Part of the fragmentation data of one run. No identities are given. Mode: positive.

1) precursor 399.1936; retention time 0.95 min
strong (>30%): 287.0807 338.9612 343.1360 399.1962
medium (5-30%): 119.0891 175.0195 199.0735 227.0349 256.9640 338.9754

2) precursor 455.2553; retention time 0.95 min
strong (>30%): 455.2504
medium (5-30%): 59.0639 397.2086 410.9418
weak (<5%): 337.0845

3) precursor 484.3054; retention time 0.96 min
strong (>30%): 88.1142 484.3065
weak (<5%): 119.0864

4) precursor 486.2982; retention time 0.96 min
strong (>30%): 88.1125 173.1273
medium (5-30%): 91.0531 119.0872

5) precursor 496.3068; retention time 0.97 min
strong (>30%): 263.1276 496.3102
medium (5-30%): 100.1124 119.0926 197.1832 397.2148 436.1724 438.1967 455.1306
weak (<5%): 283.1758 365.1294 392.0056 437.1943

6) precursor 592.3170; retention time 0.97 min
strong (>30%): 592.3228
medium (5-30%): 88.1156 178.1314 530.0911 575.2671
weak (<5%): 449.1293

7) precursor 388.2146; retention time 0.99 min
strong (>30%): 371.1947 388.2091
medium (5-30%): 157.0990 159.1207 163.0756 175.0141 315.1275 371.3295
weak (<5%): 74.0932 129.0544 221.1405 259.1826 315.1427 325.1645

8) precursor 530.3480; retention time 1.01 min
strong (>30%): 530.3461
medium (5-30%): 74.0977 88.1132 513.2880
weak (<5%): 116.1130 119.0945

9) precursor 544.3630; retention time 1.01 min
strong (>30%): 544.3638
medium (5-30%): 88.1112 527.1769
weak (<5%): 119.0768

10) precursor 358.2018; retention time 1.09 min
strong (>30%): 341.0930 358.2007
medium (5-30%): 91.0526 149.0261 165.0687 205.0876 214.9534 229.0476 256.9594 313.1374
weak (<5%): 153.0730

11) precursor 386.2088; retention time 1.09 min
strong (>30%): 119.0833 219.1385 313.1170 369.1155 369.1869 369.2158 386.2097
medium (5-30%): 74.0993 159.0812 173.1392 201.1219 219.1266 326.0047 341.0856

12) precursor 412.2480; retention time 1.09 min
strong (>30%): 100.1109 412.2488
medium (5-30%): 83.0851 88.1143 371.1738
weak (<5%): 217.1237 395.1921

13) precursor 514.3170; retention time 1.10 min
strong (>30%): 514.3152
medium (5-30%): 100.1124 415.2091
weak (<5%): 119.0819 415.2205

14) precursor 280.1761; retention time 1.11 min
strong (>30%): 149.0232 150.0267
medium (5-30%): 121.0282 205.0867 206.0894
weak (<5%): 57.0725 122.0316

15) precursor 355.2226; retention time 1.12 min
strong (>30%): 199.0674 355.2256
medium (5-30%): 102.0884 149.0259 229.0456 237.0459 242.1086 251.0386 254.1727 255.1331 295.0148 295.0984 299.1711 337.2443

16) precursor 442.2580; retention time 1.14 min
strong (>30%): 263.1264 397.2020 442.2585
medium (5-30%): 119.0849 207.1044
weak (<5%): 135.0803

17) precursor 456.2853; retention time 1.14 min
strong (>30%): 456.2856
medium (5-30%): 59.0629 88.1107 156.1383 397.1886
weak (<5%): 58.8906 60.0831 98.1009 135.0842 263.1338 358.9419 397.2103

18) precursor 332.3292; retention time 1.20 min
strong (>30%): 149.0616
medium (5-30%): 91.0528 105.0311 119.0796 149.0223 150.0230 223.0705 227.1777 240.2681 297.2785 315.1255 315.1551 315.1769
weak (<5%): 92.0626

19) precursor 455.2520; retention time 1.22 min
strong (>30%): 455.2525
medium (5-30%): 59.0640 119.0873 348.9878
weak (<5%): 69.0442 145.1008 290.9610

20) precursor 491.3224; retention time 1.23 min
strong (>30%): 184.0687 371.0221 430.9655
medium (5-30%): 166.0677

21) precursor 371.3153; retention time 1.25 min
strong (>30%): 159.0207 215.0839
medium (5-30%): 59.0624 71.0486 83.0511 210.1226
weak (<5%): 57.0738 59.0745 142.0869

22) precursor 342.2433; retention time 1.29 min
strong (>30%): 266.0591 301.0776 325.2784 342.2465
medium (5-30%): 155.1043 165.0695 307.2114

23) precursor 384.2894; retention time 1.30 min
strong (>30%): 88.1152 384.2856
medium (5-30%): 60.0847 134.0624 232.0931 260.9068
weak (<5%): 87.0444

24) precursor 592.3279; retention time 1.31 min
strong (>30%): 450.1367 450.1606
medium (5-30%): 133.0625 337.0211 413.2062 449.1497 449.1751

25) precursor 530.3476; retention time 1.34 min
strong (>30%): 389.2689
medium (5-30%): 103.0410 203.1794 269.2226
weak (<5%): 157.0536

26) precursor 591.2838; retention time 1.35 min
strong (>30%): 393.0906 449.1600
medium (5-30%): 133.0836 247.2013 335.2538 337.0082 337.0231 364.9341 449.1409 573.3914 574.4268

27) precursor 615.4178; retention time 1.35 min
strong (>30%): 615.4208
medium (5-30%): 309.2848 555.1208 589.3781 589.3969 597.8906 606.9040
weak (<5%): 371.2229 555.3303

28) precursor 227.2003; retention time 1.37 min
strong (>30%): 59.0592 126.0865 135.1164 168.0659 183.1839 185.0895 191.1869 212.1229
medium (5-30%): 58.0819 97.0675 100.0357 121.0931 121.1040 128.0600

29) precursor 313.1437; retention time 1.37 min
strong (>30%): 91.0554 149.0254 313.1439
medium (5-30%): 193.9038 205.0865

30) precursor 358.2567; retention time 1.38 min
strong (>30%): 341.0942
medium (5-30%): 145.0984 253.1442 256.9636 281.2105 309.2088 358.2613
weak (<5%): 165.0638 309.2393

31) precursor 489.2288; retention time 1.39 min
strong (>30%): 472.2736 489.2283
medium (5-30%): 59.0624 119.0539 250.1100 293.0950 409.3725 416.2144
weak (<5%): 105.0715 119.0832

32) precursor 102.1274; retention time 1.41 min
strong (>30%): 60.0477 102.1293
medium (5-30%): 58.0684 60.0843 74.0987

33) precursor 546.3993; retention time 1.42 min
strong (>30%): 546.3988
medium (5-30%): 291.2317 317.1809 403.2288 426.1504 529.3693
weak (<5%): 89.0616 121.0667 133.0861 177.1087 184.0736 273.0741 335.2661 452.1305

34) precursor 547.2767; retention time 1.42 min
strong (>30%): 383.1259 383.1433 403.2338 443.0739 530.3716 530.3957
medium (5-30%): 119.0840

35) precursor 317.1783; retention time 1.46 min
strong (>30%): 256.9618 317.1806
medium (5-30%): 98.9742 196.9146 256.9720 282.2432

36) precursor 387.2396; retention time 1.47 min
strong (>30%): 267.1630 387.2398
medium (5-30%): 59.0712 327.1819

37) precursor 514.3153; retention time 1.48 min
strong (>30%): 514.3086
medium (5-30%): 100.1133 119.0878 415.2234
weak (<5%): 83.0885

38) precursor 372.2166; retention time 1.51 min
strong (>30%): 159.1160 355.1156
medium (5-30%): 105.0672 119.0837 129.0676 131.0881 133.0636 144.0922 157.1019 167.0894 205.1242 309.1823 355.1864 355.2069

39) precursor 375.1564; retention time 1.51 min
strong (>30%): 157.0985 375.1619
medium (5-30%): 142.0809 173.0589 225.0825 256.9722 270.8996 314.9247
weak (<5%): 98.9756 105.0693 312.8467

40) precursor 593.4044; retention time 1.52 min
strong (>30%): 567.3629 584.8939 593.4106
medium (5-30%): 120.0857 131.0721 133.0847 283.1164 283.1805 309.2775 414.1915 543.3799 548.2779 575.8792
weak (<5%): 199.0963

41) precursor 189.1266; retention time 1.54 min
strong (>30%): 133.0628 189.1270
medium (5-30%): 105.0766 157.1028

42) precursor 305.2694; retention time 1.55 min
strong (>30%): 96.9565 98.9755 111.1171 111.1298 112.1209 113.0561 114.0615 133.1074 135.0776 139.0030 159.1194 184.9976 248.1543 305.2718

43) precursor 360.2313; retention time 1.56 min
strong (>30%): 163.0755 360.2271
medium (5-30%): 105.0344 343.1024 343.1505 343.1628
weak (<5%): 343.1782

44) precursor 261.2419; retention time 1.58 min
strong (>30%): 98.9748
medium (5-30%): 99.9785 139.9956 141.0061 141.0450 158.9921 159.0318 159.9994 160.0356 201.0629 203.0683 244.1531

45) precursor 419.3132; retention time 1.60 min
strong (>30%): 149.0245 293.1729 336.1566 359.2022 375.2274
medium (5-30%): 85.0439 85.1077 275.1701
weak (<5%): 346.9539

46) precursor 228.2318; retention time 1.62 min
strong (>30%): 127.0827 133.1030 149.0580 211.1286 211.1725
medium (5-30%): 55.0546 85.0370 140.0791

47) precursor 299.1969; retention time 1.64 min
strong (>30%): 130.9379 187.0015 299.1960
medium (5-30%): 71.0509 138.0909 156.1030 164.9207 198.1304 243.0681 281.1792
weak (<5%): 239.0662

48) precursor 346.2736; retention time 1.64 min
strong (>30%): 98.9838 252.9980 329.0059
medium (5-30%): 174.9921 251.0046 311.2581 329.0845 329.1931
weak (<5%): 176.9952

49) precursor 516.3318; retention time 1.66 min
strong (>30%): 119.0881 415.2201 471.2733
medium (5-30%): 135.0797 412.1342 415.1942 456.1465 499.3179 499.3586 499.3720

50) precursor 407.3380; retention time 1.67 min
strong (>30%): 149.0200 324.1583

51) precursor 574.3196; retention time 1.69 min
strong (>30%): 557.3000 574.3221
medium (5-30%): 119.0852 289.1416 421.2023 423.2180 557.3258
weak (<5%): 423.2339

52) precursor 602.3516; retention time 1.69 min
strong (>30%): 557.2931 602.3487
medium (5-30%): 119.0870 271.1380 421.2125 423.2238 503.2601 539.2722
weak (<5%): 133.0672 540.1534

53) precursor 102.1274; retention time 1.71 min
strong (>30%): 60.0479 102.1293
medium (5-30%): 58.0679 60.0854
weak (<5%): 74.0994

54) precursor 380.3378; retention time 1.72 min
strong (>30%): 195.1194 363.3092 380.3413
medium (5-30%): 89.0615 133.0848 151.0966 177.1099
weak (<5%): 322.1703

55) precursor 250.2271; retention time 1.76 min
strong (>30%): 124.0870 166.1329 208.1791 250.2250
medium (5-30%): 123.0770 167.1571
weak (<5%): 79.0567 84.0849 101.0634 125.1091 150.0887 204.1336

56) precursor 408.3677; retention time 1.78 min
strong (>30%): 149.0242 251.0464 319.1925 348.1966 350.2152 408.3734
medium (5-30%): 71.0851 134.0748 155.0184 167.0321 225.0608 363.3209 391.2758 391.2978

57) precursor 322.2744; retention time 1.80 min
strong (>30%): 104.9999 159.1253 305.2454

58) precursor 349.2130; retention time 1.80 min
strong (>30%): 349.2131
medium (5-30%): 163.1249 207.1486 235.1467 296.9124

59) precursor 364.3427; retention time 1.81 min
strong (>30%): 251.0370 304.2194 364.3381
medium (5-30%): 323.1933 347.1661
weak (<5%): 151.0929

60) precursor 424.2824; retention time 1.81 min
strong (>30%): 155.0107 323.1855 407.2546 407.3401 424.2783
medium (5-30%): 95.0919 239.1455 304.2152
weak (<5%): 98.9882

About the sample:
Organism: Homo sapiens
Method: positive ion mode
Treatment: vehicle control (untreated)
Material: white adipose tissue
Title: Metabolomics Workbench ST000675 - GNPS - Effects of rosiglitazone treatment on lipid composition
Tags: Metabolomics Workbench, ST000675, MS analysis
Accession: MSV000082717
